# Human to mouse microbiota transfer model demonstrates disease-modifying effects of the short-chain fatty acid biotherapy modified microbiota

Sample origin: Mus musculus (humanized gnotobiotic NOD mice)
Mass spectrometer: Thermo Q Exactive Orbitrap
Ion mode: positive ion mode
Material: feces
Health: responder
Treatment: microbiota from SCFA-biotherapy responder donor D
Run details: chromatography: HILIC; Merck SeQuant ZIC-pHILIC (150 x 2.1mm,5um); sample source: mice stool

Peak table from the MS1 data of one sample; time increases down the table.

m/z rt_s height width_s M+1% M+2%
318.0813 735 4.7e6 26 - -
341.1475 735 2.8e6 16 - -
445.2453 735 1.7e6 21 - -
147.0767 735 1.5e6 16 - -
397.1365 735 1.5e6 16 - -
383.0432 735 1.4e6 20 - -
328.1040 735 1.2e6 23 - -
335.1607 736 5.2e6 14 22 -
266.1242 736 2.0e6 27 - -
348.1418 736 1.4e6 18 - -
339.1151 736 1.3e6 23 - -
400.1807 737 1.3e6 26 - -
257.0753 737 1.2e6 15 - -
242.9913 737 1.2e6 14 - -
233.0637 738 5.2e6 22 - -
371.1940 738 2.5e6 17 - -
407.1051 738 2.3e6 45 - -
254.1501 738 2.1e6 17 - -
412.0607 738 1.4e6 52 - -
203.1395 739 4.4e6 15 - -
447.1590 739 1.6e6 14 - -
461.1753 739 1.3e6 22 - -
194.6321 739 1.1e6 6 - -
245.1499 739 1.1e6 46 - -
289.1527 740 3.6e6 18 - -
513.1013 740 2.5e6 14 - -
291.1187 740 1.5e6 27 - -
367.1713 740 1.3e6 21 - -
241.1297 741 3.9e6 17 - -
409.1820 741 2.5e6 14 - -
203.0533 741 2.0e6 24 - -
194.1029 741 1.6e6 20 - -
530.1281 741 1.2e6 15 - -
193.0713 741 1.2e6 15 - -
162.0765 742 5.1e6 22 - -
388.2556 742 1.6e6 18 - -
421.1588 742 1.2e6 27 - -
258.0974 742 4.5e6 22 17 -
247.1405 742 3.7e6 15 - -
202.0434 742 1.9e6 16 - -
340.1617 742 1.6e6 23 - -
374.2394 742 1.5e6 16 - -
535.0830 742 1.5e6 16 - -
203.0749 742 1.3e6 15 - -
190.0716 743 1.3e6 32 - -
288.1918 743 1.1e6 13 - -
357.1784 744 2.1e6 18 - -
230.0640 744 1.5e6 22 - -
315.0886 745 3.3e6 45 - -
439.1896 745 1.7e6 40 - -
591.7673 745 1.4e6 25 72 -
371.1445 745 1.4e6 19 - -
425.2399 746 4.3e6 15 19 -
213.1239 746 3.0e6 41 - -
413.1553 746 2.4e6 24 37 -
321.1153 746 1.2e6 23 - -
277.1397 747 3.3e6 24 - -
174.0391 747 2.8e6 12 - -
253.1551 747 2.2e6 14 - -
224.1286 747 1.5e6 22 - -
211.1059 748 4.7e6 15 - -
131.0818 748 2.2e6 15 - -
258.1337 749 3.2e6 19 - -
240.1234 749 3.1e6 15 - -
214.0714 749 2.5e6 32 - -
701.4940 749 2.4e6 123 - -
248.1246 749 1.3e6 35 - -
295.0922 749 1.2e6 29 - -
216.1235 750 2.1e6 18 - -
234.1340 750 1.9e6 19 - -
314.1715 750 1.8e6 13 - -
360.1651 750 1.1e6 45 - -
403.1832 751 4.5e6 44 - -
187.0582 751 2.4e6 34 - -
173.0925 751 2.3e6 38 - -
305.0846 751 2.2e6 21 - -
312.1061 751 1.2e6 15 - -
262.0924 751 1.2e6 33 - -
353.1708 751 1.1e6 18 - -
343.1631 751 2.8e6 16 18 -
314.2078 751 2.8e6 46 29 -
348.1927 751 2.1e6 15 - -
148.0971 752 4.9e6 18 - -
116.0544 752 3.4e6 6 - -
323.1608 752 1.3e6 14 - -
366.1302 752 1.2e6 16 - -
359.1620 753 1.6e6 14 - -
312.1554 753 1.1e6 21 - -
298.1153 754 2.5e6 14 - -
224.0555 754 1.9e6 22 - -
370.1122 754 1.3e6 19 - -
234.1454 754 1.3e6 12 - -
404.1861 754 1.2e6 17 - -
475.3261 755 4.5e6 134 - -
273.0020 755 4.1e6 15 - -
244.1294 755 4.1e6 21 - -
116.1024 755 2.0e6 16 - -
329.1834 755 1.2e6 17 - -
262.1487 755 1.1e6 20 - -
271.1016 755 1.1e6 20 - -
